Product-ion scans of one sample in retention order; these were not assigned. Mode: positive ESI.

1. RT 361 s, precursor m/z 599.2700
major [> 25 %] | 311.0706
minor [≤ 25 %] | 243.1249 285.1399 311.9547 337.0497 361.1872 407.9404 449.1562 467.1793 555.1656 573.0389 580.1448 581.0933 582.1130

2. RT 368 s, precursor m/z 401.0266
major [> 25 %] | 365.2032 381.1386 383.2248
minor [≤ 25 %] | 201.0906 243.1039 271.1425 321.1321 325.1794 337.2451 343.2402 347.2084 355.2175 366.2153 384.2041

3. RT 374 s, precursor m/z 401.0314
major [> 25 %] | 245.1061 365.2528 381.1518 383.2261
minor [≤ 25 %] | 199.0748 213.0805 335.1295 337.1592 339.1536 347.2244 353.2161 355.2385 363.2159 382.1622

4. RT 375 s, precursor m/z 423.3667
major [> 25 %] | 405.1657
minor [≤ 25 %] | 332.1167 335.1126 363.1519 387.1663 404.2115 406.1588 407.2194

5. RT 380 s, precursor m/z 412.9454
major [> 25 %] | 227.1151 369.1435 375.1353 393.1444 395.1490 397.1253
minor [≤ 25 %] | 209.1705 287.0990 333.1492 351.1019 365.2231 370.1488 377.1923 394.1857

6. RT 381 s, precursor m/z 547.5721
major [> 25 %] | 420.0033 422.0303
minor [≤ 25 %] | 232.9758 292.9791 359.9915 361.0147 362.0041 421.0449 459.9972

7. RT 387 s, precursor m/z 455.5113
major [> 25 %] | 330.0411 355.1315 373.1483 437.1405 438.1709 439.1578
minor [≤ 25 %] | 257.1199 287.0452 301.0999 331.0837 379.0957 383.2015 397.1273 436.1151

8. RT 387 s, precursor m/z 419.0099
major [> 25 %] | 365.1670 383.2139 399.1907 401.2161
minor [≤ 25 %] | 231.0988 245.1512 337.1993 366.2293 371.2289 381.1973 384.2181 389.0945 400.1884 402.2391

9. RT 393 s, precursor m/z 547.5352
major [> 25 %] | 285.1020 420.0355 422.0081
minor [≤ 25 %] | 232.9337 286.1052 292.9619 360.0011 361.9745 421.0168 460.0515 462.0015

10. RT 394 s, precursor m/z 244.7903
major [> 25 %] | 215.1165 225.1028
minor [≤ 25 %] | 197.0773 199.1476 201.1015 209.1062 216.1073 227.0705

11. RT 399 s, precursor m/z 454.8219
major [> 25 %] | 285.1264 357.1410 395.0791 435.1460 437.1513
minor [≤ 25 %] | 286.0474 339.1518 355.0665 358.1760 377.1609 379.1093 396.0673 411.7539 436.1284

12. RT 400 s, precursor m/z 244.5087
major [> 25 %] | 215.1365 225.0700
minor [≤ 25 %] | 173.0546 197.0812 199.0798 201.0772 216.1057 226.1171 227.1066

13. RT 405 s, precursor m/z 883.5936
major [> 25 %] | 453.1365
minor [≤ 25 %] | 285.1258 454.1414

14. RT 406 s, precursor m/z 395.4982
major [> 25 %] | 243.0967 337.1332 349.1737 359.1433 377.1539 378.1292
minor [≤ 25 %] | 241.1581 291.1414 319.1690 331.1685 333.2334 335.1664 351.1829 379.1560

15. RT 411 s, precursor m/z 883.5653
major [> 25 %] | 453.1469
minor [≤ 25 %] | 285.1161 451.1457 454.1184

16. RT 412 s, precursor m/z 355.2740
major [> 25 %] | 319.1530 335.1769 337.0909
minor [≤ 25 %] | 253.1261 258.0518 265.1051 275.1614 291.1205 293.1127 295.0587 309.1989 311.1807 336.1285 338.1081

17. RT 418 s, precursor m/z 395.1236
major [> 25 %] | 319.1488 335.1463 349.1900 377.1779
minor [≤ 25 %] | 243.1380 255.1145 291.1191 293.1515 309.1504 333.1424 337.1231 359.1440 375.1142 378.1673

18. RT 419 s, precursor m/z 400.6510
major [> 25 %] | 381.1820 383.1862
minor [≤ 25 %] | 227.1017 229.1163 245.0928 321.1815 325.1895 339.1935 353.1529 363.1844 364.1644 365.1901 371.1425 382.1940

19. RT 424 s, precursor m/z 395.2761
major [> 25 %] | 319.1677 331.1906 335.1745 349.1827 377.1483
minor [≤ 25 %] | 243.1196 255.1498 289.1860 291.1234 333.1622 337.1555 351.1956 359.2188 378.1534

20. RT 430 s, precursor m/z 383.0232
major [> 25 %] | 223.1281 255.1232 283.1333 323.1658 325.1650 365.1617
minor [≤ 25 %] | 227.1040 245.1370 261.1285 271.0661 305.1701 337.1317 347.1072 363.1798

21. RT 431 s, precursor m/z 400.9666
major [> 25 %] | 363.1750 365.2096 381.1849 382.1278 383.1787
minor [≤ 25 %] | 215.0957 227.1762 245.1649 321.2059 337.1750 339.1870 345.1312 353.1554 384.1868

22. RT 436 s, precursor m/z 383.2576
major [> 25 %] | 223.1663 283.1343 305.1614 325.1680 365.1673
minor [≤ 25 %] | 227.1204 241.1390 243.1155 261.1736 279.1957 307.1466 323.1826 347.1738 363.2156

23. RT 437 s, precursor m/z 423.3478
major [> 25 %] | 405.1742
minor [≤ 25 %] | 285.1206 379.1534 387.1669 406.1675 407.1829

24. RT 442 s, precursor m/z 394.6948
major [> 25 %] | 347.1710 357.1669 375.1506
minor [≤ 25 %] | 287.1650 305.1772 315.1911 331.1898 333.1465 348.2082 349.1987 358.1687 359.2004 376.1707 377.1404

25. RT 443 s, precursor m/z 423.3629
major [> 25 %] | 379.1286 405.1292 406.1621 407.1694
minor [≤ 25 %] | 267.1715 285.1356 293.1376 335.0711 353.1297 361.1377 362.1216 380.1523 394.1445 404.1411

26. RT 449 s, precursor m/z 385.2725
major [> 25 %] | 367.2111
minor [≤ 25 %] | 163.2134 189.1061 201.0735 213.1610 215.1707 231.1066 255.2423 321.2523 339.2147 349.1541 349.3203 350.1793 368.2222

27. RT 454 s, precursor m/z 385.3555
major [> 25 %] | 367.2122
minor [≤ 25 %] | 215.1357 231.0939 255.1399 267.1030 307.1500 321.2631 337.2653 339.1923 349.1996 350.2004 366.2006 368.2554

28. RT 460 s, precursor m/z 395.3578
major [> 25 %] | 243.1015 291.1703 293.1390 307.1549 317.1457 331.1973 335.1563 349.1960 359.1251 377.1726 378.1506
minor [≤ 25 %] | 255.1574 289.1782 350.1797

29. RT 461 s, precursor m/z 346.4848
major [> 25 %] | 328.2566 329.3029
minor [≤ 25 %] | 282.3117 299.1983 301.0899 310.2759 327.2009

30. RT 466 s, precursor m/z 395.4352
major [> 25 %] | 237.1754 243.1345 263.1768 289.1395 291.1220 293.1951 305.1404 307.1927 317.1682 331.2041 335.1823 349.2018 359.1599 377.1365

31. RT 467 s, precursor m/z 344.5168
major [> 25 %] | 280.2226 298.2464 326.2443 327.2634
minor [≤ 25 %] | 241.1817 281.2589 282.2494 299.2339 309.2184

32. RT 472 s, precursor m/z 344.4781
major [> 25 %] | 240.2199 280.2449 298.2402 326.2132
minor [≤ 25 %] | 241.2075 281.2919 282.2820 291.2261 299.2938 308.2993 309.2563 325.0733 327.2302

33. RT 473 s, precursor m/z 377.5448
major [> 25 %] | 225.1248 317.1651 331.1748 335.1500 359.1476
minor [≤ 25 %] | 299.1348 313.1936 319.1777 332.2050 333.1545 336.1633 341.1366 349.1851 360.1449

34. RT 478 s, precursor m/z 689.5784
major [> 25 %] | 369.1348
minor [≤ 25 %] | 192.0915 220.1223 341.1831 370.1332 423.2012 440.2043 512.2242 513.1403 522.2172 621.1695 687.3251

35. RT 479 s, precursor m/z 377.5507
major [> 25 %] | 317.1243 331.1811 335.1722 359.1951 360.1424
minor [≤ 25 %] | 255.0933 275.0780 289.1194 291.1242 293.0899 332.1879 333.1799 341.1830 349.2007

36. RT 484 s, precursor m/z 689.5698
major [> 25 %] | 369.1281 687.2969
minor [≤ 25 %] | 192.1295 220.0697 341.1740 370.1878 423.1812 512.2473 621.1843

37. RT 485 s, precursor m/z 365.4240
major [> 25 %] | 279.1570 347.1740
minor [≤ 25 %] | 225.1452 237.1514 243.0513 251.1060 261.1063 269.1121 291.1937 305.1437 319.1898 329.1558 337.3284 348.1834

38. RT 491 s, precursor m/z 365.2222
major [> 25 %] | 121.0444 157.0733 243.1247 277.1005 303.1396 305.1375 307.1224 335.1863 345.1617 347.1740 348.2362
minor [≤ 25 %] | 241.1050 249.1930 251.1111

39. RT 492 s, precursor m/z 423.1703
major [> 25 %] | 355.1373 403.1470
minor [≤ 25 %] | 279.0663 291.0760 356.1261 359.1476 361.1227 379.1953 387.1178 395.2141 404.2273 405.1936 414.0891

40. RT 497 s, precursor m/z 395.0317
major [> 25 %] | 243.1556 331.1559 333.1709 347.1670 349.1785 359.1598 375.1895 376.1590 377.1544
minor [≤ 25 %] | 225.1107 241.1087 303.1310 334.1759 335.1806

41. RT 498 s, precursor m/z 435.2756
major [> 25 %] | 391.1940 417.1517
minor [≤ 25 %] | 184.0752 267.0090 284.1445 285.1440 389.1776 390.2286 392.1946 415.2145 418.1718 419.1749

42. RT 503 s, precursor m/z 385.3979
major [> 25 %] | 231.0869 349.2137 367.2032
minor [≤ 25 %] | 147.1395 201.1725 213.0641 215.1529 239.1479 245.1006 257.2638 309.3030 321.1721 339.2294 368.2159

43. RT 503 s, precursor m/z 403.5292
major [> 25 %] | 367.2470 385.2089 386.2476
minor [≤ 25 %] | 187.1634 199.1738 203.0815 235.0840 245.2206 259.1532 309.2712 339.1086 349.2292 357.2587 368.2097

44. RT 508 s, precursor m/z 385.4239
major [> 25 %] | 213.1383 215.1630 231.1245 337.2109 349.2304 365.1982 366.2126 367.2477
minor [≤ 25 %] | 201.1400 251.1404 293.1731 321.2397 339.2464 368.2262

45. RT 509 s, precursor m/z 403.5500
major [> 25 %] | 367.2397 385.2335 386.2570
minor [≤ 25 %] | 189.1164 199.1096 201.0987 243.1610 271.2009 321.2243 337.2213 339.2213 349.2527 361.1576 368.2362

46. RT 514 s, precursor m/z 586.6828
major [> 25 %] | 312.1076 330.1343 331.1046 568.3558 569.3557
minor [≤ 25 %] | 294.1018 313.1665 570.4003

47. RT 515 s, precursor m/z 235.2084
major [> 25 %] | 131.1073 147.0447 159.0804 175.0758 176.0822 185.0549 189.1655 191.0914 203.0557
minor [≤ 25 %] | 144.1863 157.0189 161.0457 207.0864 217.0068

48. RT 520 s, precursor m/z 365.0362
major [> 25 %] | 121.0918 157.1214 213.1588 225.1480 243.1485 277.1361 279.1420 319.1944 335.1826 345.1507 347.1777
minor [≤ 25 %] | 241.2045 249.1085 261.1525

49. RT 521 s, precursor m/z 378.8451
major [> 25 %] | 331.1796 359.1790 361.1513
minor [≤ 25 %] | 291.1158 299.1833 315.1675 316.1656 317.1674 319.1357 332.2096 333.2237 341.1470 343.1337 360.1928

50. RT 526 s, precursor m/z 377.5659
major [> 25 %] | 331.1908 341.1450 359.1550 360.1778
minor [≤ 25 %] | 279.1453 283.1305 299.1469 313.1593 315.1887 317.1655 319.1497 332.2110 333.1738 342.1486

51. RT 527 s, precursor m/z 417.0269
major [> 25 %] | 119.0691 373.1798 399.2114
minor [≤ 25 %] | 120.1232 127.0284 133.0477 229.1180 257.1323 295.0248 363.2014 374.1707 397.1566 398.2546 406.1297

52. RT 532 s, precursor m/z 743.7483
major [> 25 %] | 423.1881
minor [≤ 25 %] | 220.0836 327.1626 355.1443 395.2358 396.2931 424.1508 494.2003 512.2238 513.1895 675.2425 676.2827

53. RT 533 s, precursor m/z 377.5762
major [> 25 %] | 331.1886 359.1769 360.1485
minor [≤ 25 %] | 261.1693 263.1128 277.1559 313.1743 317.1493 319.1432 332.1714 333.2251 341.1553 342.1650 349.1645

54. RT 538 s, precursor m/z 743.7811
major [> 25 %] | 423.1953
minor [≤ 25 %] | 220.0367 321.1597 327.1913 355.1083 356.1900 395.1664 424.2001 494.1753 512.1752 675.1732 675.3444 676.2194 726.3577

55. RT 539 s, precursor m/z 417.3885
major [> 25 %] | 373.1758
minor [≤ 25 %] | 374.1866 375.2254 399.1661 400.1420

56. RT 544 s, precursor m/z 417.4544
major [> 25 %] | 184.0403 373.1922
minor [≤ 25 %] | 119.1331 197.0811 211.1119 267.1047 268.1154 269.1389 374.1749 375.1879 397.2412 399.1395

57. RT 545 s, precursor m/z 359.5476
major [> 25 %] | 275.1179 313.1288 341.1413 343.1631
minor [≤ 25 %] | 247.1270 260.1263 285.0833 301.0770 303.1292 315.1436 317.2271 326.1597 331.1256 333.1788

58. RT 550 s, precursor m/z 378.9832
major [> 25 %] | 275.1327 293.1019 361.1777
minor [≤ 25 %] | 287.1179 294.1245 305.1307 319.1490 320.1567 331.1657 333.1713 334.2301 343.1555 359.1779 362.1762

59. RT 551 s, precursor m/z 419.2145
major [> 25 %] | 184.0344 267.1005 268.1118 269.1190 375.1728
minor [≤ 25 %] | 197.0976 211.0692 361.1215 373.1697 374.2153 376.2520 401.2006

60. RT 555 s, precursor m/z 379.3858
major [> 25 %] | 293.1370 337.1877 361.1831
minor [≤ 25 %] | 249.1263 275.1812 294.1104 305.1254 319.1889 331.1946 333.1934 338.2000 343.1760 359.1836 362.1356

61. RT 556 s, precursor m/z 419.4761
major [> 25 %] | 375.1637 403.2042
minor [≤ 25 %] | 184.1241 211.2036 267.0696 268.1149 269.1608 359.2285 374.1477 376.1527 377.2596 383.2072 400.2696 401.1874

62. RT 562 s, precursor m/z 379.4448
major [> 25 %] | 293.1296 361.1658
minor [≤ 25 %] | 275.1409 276.1356 287.1674 305.1957 319.2095 331.2103 333.2130 337.1852 343.1812 351.2121 359.2202 362.2069

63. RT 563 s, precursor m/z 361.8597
major [> 25 %] | 275.1371
minor [≤ 25 %] | 201.1005 247.1436 276.1285 287.1483 299.1234 301.1643 315.1760 319.1595 333.1973 343.2018 344.1133 346.1619

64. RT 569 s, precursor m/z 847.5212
major [> 25 %] | 331.1139 405.1723 406.1338 407.1477 451.1369 521.0052 714.2990
minor [≤ 25 %] | 301.0183 379.0967 381.1274 434.0769 449.0852 450.1267 452.1432

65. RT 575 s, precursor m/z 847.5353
major [> 25 %] | 405.1570 406.1127 407.1491 433.0818 449.1556 450.1659 451.0903 452.0719 453.0793 714.3016 715.2843 827.3460 828.4382 829.3747

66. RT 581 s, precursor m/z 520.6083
major [> 25 %] | 184.0333 502.2961
minor [≤ 25 %] | 185.0589 503.3223

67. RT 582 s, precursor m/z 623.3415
major [> 25 %] | 369.1599 423.1906 477.2260 495.2370 551.1808 569.2037
minor [≤ 25 %] | 424.2181 441.1859 496.2253 552.2202 570.2206 601.2344 602.2104 603.2245

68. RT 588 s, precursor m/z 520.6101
major [> 25 %] | 184.0385 502.3177
minor [≤ 25 %] | 185.0373 503.2971

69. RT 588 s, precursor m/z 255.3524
major [> 25 %] | 157.0301 199.0395 219.2492 235.0986 237.1875 240.0515
minor [≤ 25 %] | 111.0547 153.0896 163.1046 171.0877 185.1810 212.0603 226.0316 227.1780

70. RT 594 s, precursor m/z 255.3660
major [> 25 %] | 171.0744 183.0917 185.1303 195.2071 197.0403 199.1120 211.0283 213.1644 226.1782 227.1020 235.1747 237.1126 240.0711 248.7734

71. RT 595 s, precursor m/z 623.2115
major [> 25 %] | 349.1335 621.3551
minor [≤ 25 %] | 299.1638 419.1490 423.1312 469.1668 603.1515 604.4178 605.3242 606.3376

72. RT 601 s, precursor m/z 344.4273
major [> 25 %] | 102.1162 120.0952 300.3257 314.2599
minor [≤ 25 %] | 121.0654 268.1111 296.2978 297.0831 298.1771 301.3154 315.2219 324.1793 325.2845 326.1979

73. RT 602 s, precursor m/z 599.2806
major [> 25 %] | 555.2222 564.4745 580.1362 580.4304 582.4215 583.3903
minor [≤ 25 %] | 279.0261 326.3150 353.0340 541.4457 553.1067 562.3282 581.1844 581.3933

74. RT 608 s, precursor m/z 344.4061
major [> 25 %] | 102.0883 120.0922 215.1069 229.0910 240.1724 247.1455 269.1817 280.2342 283.2906 298.2486 300.3153 307.1576 325.1532 326.2159

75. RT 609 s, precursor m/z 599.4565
major [> 25 %] | 582.4253 583.4193
minor [≤ 25 %] | 244.1403 412.3697 552.3906 553.2180 555.3090 564.3854 565.4057 566.3862 579.4392 580.3562 581.2404 584.3500

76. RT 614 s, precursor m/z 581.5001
major [> 25 %] | 199.0759 243.0172 271.1059 331.1695 469.1872 470.1572 509.2476
minor [≤ 25 %] | 227.1278 259.0663 315.0650 375.1284 510.2447 562.3065 563.3552

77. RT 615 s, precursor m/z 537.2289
major [> 25 %] | 271.1126 287.1007 425.1756 426.1815 455.1142 465.2490 517.3065 518.3599
minor [≤ 25 %] | 199.0728 215.0638 303.1152 410.1397 423.1926 456.1016

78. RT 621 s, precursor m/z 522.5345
major [> 25 %] | 184.0525 504.3271
minor [≤ 25 %] | 185.0671 505.2927

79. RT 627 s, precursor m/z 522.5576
major [> 25 %] | 184.0438 504.3046 505.3228
minor [≤ 25 %] | 441.2374 451.1386 452.1368 506.3799

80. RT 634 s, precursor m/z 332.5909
major [> 25 %] | 240.2418
minor [≤ 25 %] | 241.2395 247.1212 314.2464 315.1714

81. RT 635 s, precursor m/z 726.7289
major [> 25 %] | 355.2046 370.2621 708.3270 709.3376
minor [≤ 25 %] | 245.0896 337.2120 338.1076 339.1589 340.1790 356.1687 371.2594 690.3833 706.4170 707.4210

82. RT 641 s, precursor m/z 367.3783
major [> 25 %] | 225.1441 227.1725 229.1743 253.1219 321.2194 349.2187
minor [≤ 25 %] | 187.1254 228.1994 239.1540 265.1150 267.1677 307.2373 322.2183 331.2466

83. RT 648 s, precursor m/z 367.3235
major [> 25 %] | 187.1382 227.1480 229.1745 253.1133 267.1765 268.1377 293.1942 307.2380 321.2133 322.2242 347.2176 348.2024 349.2205 350.2243

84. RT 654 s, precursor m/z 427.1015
major [> 25 %] | 339.1983 409.2522 410.2475
minor [≤ 25 %] | 123.1504 261.1219 269.1292 271.1285 283.1630 284.1385 285.1420 287.1378 325.1351 391.2739 407.2861

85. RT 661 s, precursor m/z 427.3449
major [> 25 %] | 409.2802 410.3471
minor [≤ 25 %] | 123.1309 147.0578 261.0900 271.1985 283.1372 285.1997 287.1232 309.2798 339.1573 391.2418 407.1222 408.2152

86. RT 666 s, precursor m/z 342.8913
major [> 25 %] | 215.1591 255.1586 269.1895 307.1879 325.2351
minor [≤ 25 %] | 133.1314 173.1070 187.1982 201.1101 219.1829 227.1716 229.1398 287.1503 297.2516

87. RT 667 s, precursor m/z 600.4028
major [> 25 %] | 546.4833 547.5057 564.5005 565.4989 581.4352 582.4452
minor [≤ 25 %] | 344.2173 536.4767 548.4623 566.4481 580.3574 583.5040

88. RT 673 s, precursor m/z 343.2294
major [> 25 %] | 187.1295 215.1818 227.1366 229.1389 255.1665 267.1443 269.1702 307.2264 323.1924 325.2039
minor [≤ 25 %] | 159.1372 173.1542 265.1909 324.1936

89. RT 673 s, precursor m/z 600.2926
major [> 25 %] | 546.5097 547.4855 564.4645 565.4641 580.4210 581.4485 582.4729 583.4165
minor [≤ 25 %] | 495.2983 518.5486 555.2417 556.2672 562.4130 582.9730

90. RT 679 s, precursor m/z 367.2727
major [> 25 %] | 213.1589 215.1588 227.1497 251.1872 267.1741 268.1951 269.1784 321.2364 347.2563 349.1994
minor [≤ 25 %] | 183.1325 211.1003 265.1701 331.2422

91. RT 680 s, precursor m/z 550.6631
major [> 25 %] | 236.0630
minor [≤ 25 %] | 236.9432 237.1001 238.1731 238.9632 256.2094 276.1781 294.0315 439.1826 504.3849 533.2030

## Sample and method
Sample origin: Fungi
Instrument: amaZon X
Preparation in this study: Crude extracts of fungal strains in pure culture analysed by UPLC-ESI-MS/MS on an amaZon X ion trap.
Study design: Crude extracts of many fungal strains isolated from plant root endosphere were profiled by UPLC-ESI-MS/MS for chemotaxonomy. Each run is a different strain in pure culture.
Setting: root endosphere isolate
Material: crude extract of pure fungal culture
Method: UPLC-ESI-MS/MS, amaZon X
Dataset: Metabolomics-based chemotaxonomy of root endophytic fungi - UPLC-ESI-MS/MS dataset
